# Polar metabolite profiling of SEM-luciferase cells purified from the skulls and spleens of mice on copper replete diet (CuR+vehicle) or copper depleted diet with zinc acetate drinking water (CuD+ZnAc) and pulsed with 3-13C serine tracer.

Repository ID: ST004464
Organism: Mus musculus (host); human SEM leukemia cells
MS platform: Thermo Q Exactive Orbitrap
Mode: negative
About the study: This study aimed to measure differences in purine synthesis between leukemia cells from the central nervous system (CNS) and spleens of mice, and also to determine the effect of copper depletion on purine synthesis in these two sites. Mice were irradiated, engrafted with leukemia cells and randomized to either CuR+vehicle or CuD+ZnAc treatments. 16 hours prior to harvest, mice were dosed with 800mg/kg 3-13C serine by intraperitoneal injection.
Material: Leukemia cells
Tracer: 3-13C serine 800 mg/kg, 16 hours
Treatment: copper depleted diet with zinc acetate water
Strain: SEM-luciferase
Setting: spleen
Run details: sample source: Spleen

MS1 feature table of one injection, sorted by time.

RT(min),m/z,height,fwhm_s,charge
13.13,461.059,6.5e4,9,-
13.15,95.980,6.0e5,144,-
13.15,407.029,1.2e5,8,-
13.15,186.114,7.9e4,19,-
13.15,317.053,7.4e4,19,-
13.15,103.999,6.5e4,12,-
13.17,297.884,6.0e5,127,-
13.17,202.073,7.5e4,15,-
13.19,295.886,7.9e5,122,-
13.19,100.012,1.1e5,53,-
13.19,293.052,1.0e5,16,-
13.19,118.023,9.4e4,208,-
13.19,163.062,7.6e4,41,-
13.19,271.228,7.4e4,9,-
13.21,197.997,2.8e5,12,-
13.21,260.993,1.3e5,45,-
13.21,142.015,9.4e4,47,-
13.21,170.046,9.1e4,11,-
13.23,292.979,1.8e5,16,-
13.23,373.023,1.3e5,22,-
13.23,338.046,1.0e5,15,-
13.23,162.894,9.2e4,41,-
13.23,193.036,8.9e4,19,-
13.23,95.014,8.9e4,18,-
13.23,197.959,8.5e4,5,-
13.23,159.894,8.2e4,9,-
13.23,206.164,8.1e4,26,-
13.23,288.037,7.3e4,12,-
13.25,123.902,7.7e5,68,-
13.25,299.881,1.6e5,56,-
13.25,154.004,1.3e5,9,-
13.25,201.982,7.1e4,9,-
13.25,173.119,6.5e4,16,-
13.27,96.960,1.6e6,38,-
13.27,231.948,2.2e5,16,-
13.27,370.956,1.9e5,25,-
13.27,390.983,1.5e5,73,-
13.27,116.007,1.1e5,73,-
13.27,235.122,1.1e5,84,-
13.27,160.026,8.2e4,21,-
13.27,222.041,8.2e4,20,-
13.27,238.977,7.9e4,13,-
13.29,125.900,2.6e5,25,-
13.29,307.032,8.8e4,14,-
13.29,174.963,7.2e4,11,-
13.31,365.037,2.2e5,35,-
13.31,233.945,1.2e5,12,-
13.31,186.041,8.6e4,26,-
13.31,131.072,7.7e4,19,-
13.31,220.148,7.6e4,19,-
13.31,103.040,7.5e4,14,-
13.31,139.040,6.9e4,12,-
13.33,546.977,1.8e5,24,-
13.33,226.000,1.1e5,27,-
13.33,368.057,1.0e5,55,-
13.33,196.026,9.6e4,125,-
13.33,97.041,7.1e4,26,-
13.33,180.976,7.0e4,7,-
13.33,120.046,7.0e4,13,-
13.35,197.978,2.5e5,13,-
13.35,394.939,1.0e5,8,-
13.35,285.208,6.7e4,15,-
13.36,197.046,6.8e4,14,-
13.38,151.982,1.1e5,22,-
13.38,130.015,8.3e4,8,-
13.38,127.015,7.6e4,15,-
13.40,125.900,3.6e5,14,-
13.42,319.032,3.4e5,36,-
13.42,373.043,3.1e5,16,-
13.42,153.991,1.4e5,61,-
13.42,210.992,1.4e5,14,-
13.42,338.046,8.0e4,9,-
13.42,243.180,7.9e4,11,-
13.42,271.228,7.7e4,7,-
13.42,268.047,7.5e4,28,-
13.44,182.046,9.2e4,7,-
13.46,226.997,5.3e5,147,-
13.46,419.048,4.2e5,19,1
13.46,345.059,2.0e5,11,-
13.46,238.021,1.6e5,75,-
13.46,205.072,8.7e4,13,-
13.46,243.052,8.6e4,33,-
13.46,411.964,7.5e4,22,-
13.46,332.035,6.8e4,12,-
13.48,257.031,4.2e5,18,-
13.48,197.997,2.3e5,11,-
13.48,197.977,2.3e5,9,-
13.48,479.070,2.3e5,34,-
13.48,341.074,8.7e4,7,-
13.48,387.058,8.4e4,21,-
13.48,398.019,8.2e4,14,-
13.48,127.077,8.1e4,15,-
13.48,186.114,8.0e4,25,-
13.48,327.192,7.6e4,14,-
13.48,224.907,7.5e4,13,-
13.48,341.110,6.8e4,24,-
13.48,253.003,6.8e4,16,-
13.50,112.988,7.2e5,40,-
13.50,94.984,7.5e4,14,-
13.50,229.072,7.4e4,13,-
13.52,96.970,2.1e6,31,-
13.52,99.009,1.7e6,147,-
13.52,215.020,1.5e5,25,-
13.52,239.020,1.2e5,19,-
13.52,276.037,9.3e4,11,-
13.52,238.977,9.1e4,8,-
13.54,715.946,1.4e5,27,-
13.54,163.041,9.6e4,29,-
13.54,178.015,8.2e4,38,-
13.56,516.949,1.1e5,25,-
13.56,178.999,1.1e5,22,-
13.56,154.051,8.8e4,32,-
13.56,449.058,8.5e4,14,-
13.56,172.062,7.4e4,11,-
13.58,197.996,2.1e5,14,-
13.58,227.093,9.9e4,22,-
13.60,127.004,2.5e6,13,-
13.60,320.063,2.0e6,14,1
13.60,240.052,2.4e5,14,-
13.60,342.046,1.7e5,11,-
13.60,159.528,1.7e5,12,-
13.62,302.053,9.1e5,13,1
13.62,435.080,5.1e5,65,1
13.62,227.020,3.0e5,18,-
13.62,72.009,8.0e4,29,-
13.62,170.046,7.5e4,59,-
13.62,206.046,7.4e4,22,-
13.64,141.031,8.4e4,94,-
13.64,109.030,7.3e4,27,-
13.66,275.042,9.5e5,19,1
13.66,245.031,2.5e5,16,-
13.66,209.010,1.7e5,25,-
13.66,533.079,1.5e5,20,-
13.66,166.999,1.3e5,66,-
13.66,273.062,1.2e5,19,-
13.66,200.009,7.9e4,13,-
13.66,219.015,7.8e4,16,-
13.66,154.088,6.7e4,6,-
13.66,336.021,6.5e4,11,-
13.68,197.010,2.6e5,27,-
13.68,216.052,1.8e5,16,-
13.68,217.072,1.1e5,119,-
13.68,205.072,7.1e4,20,-
13.68,269.249,7.0e4,24,-
13.70,171.988,1.1e5,68,-
13.70,136.004,8.5e4,14,-
13.70,242.962,7.6e4,20,-
13.74,288.950,2.2e5,115,-
13.74,139.999,9.4e4,140,-
13.74,139.040,8.7e4,107,-
13.74,231.051,8.0e4,18,-
13.74,210.005,8.0e4,57,-
13.74,74.994,7.1e4,20,-
13.76,127.004,2.2e6,6,-
13.76,101.025,1.6e6,54,-
13.76,117.020,1.4e6,8,-
13.76,105.020,1.3e6,22,-
13.76,416.948,1.2e5,91,-
13.76,291.073,9.7e4,16,-
13.76,130.015,9.6e4,65,-
13.76,461.059,9.1e4,22,-
13.76,182.046,9.0e4,21,-
13.76,91.030,8.1e4,15,-
13.76,116.007,7.7e4,53,-
13.76,103.040,7.6e4,13,-
13.76,126.056,7.1e4,22,-
13.76,270.940,6.4e4,15,-
13.78,125.900,2.5e5,32,-
13.78,197.997,1.9e5,19,-
13.78,417.069,8.5e4,26,-
13.78,222.041,7.8e4,54,-
13.78,219.052,7.6e4,39,-
13.78,150.056,7.3e4,13,-
13.78,247.047,6.5e4,11,-
13.80,175.033,1.8e5,39,-
13.80,166.958,9.2e4,20,-
13.80,332.035,7.7e4,25,-
13.82,153.113,3.2e5,25,-
13.82,145.099,1.7e5,22,-
13.82,97.041,8.4e4,9,-
13.82,210.965,7.6e4,39,-
13.82,199.098,6.7e4,28,-
13.84,197.978,2.4e5,59,-
13.84,271.229,8.2e4,18,-
13.86,96.960,1.2e6,11,-
13.86,273.026,4.1e5,35,-
13.86,197.979,2.0e5,12,-
13.86,438.939,1.0e5,24,-
13.86,163.062,8.2e4,15,-
13.87,287.042,9.1e4,33,-
13.87,193.036,7.9e4,78,-
13.87,202.073,6.9e4,79,-
13.87,197.974,6.6e4,9,-
13.89,238.978,9.7e4,15,-
13.89,298.915,8.9e4,46,-
13.89,313.932,8.1e4,16,-
13.89,212.057,6.8e4,19,-
13.89,243.161,6.6e4,7,-
13.91,127.004,2.1e6,9,-
13.91,117.020,1.4e6,11,-
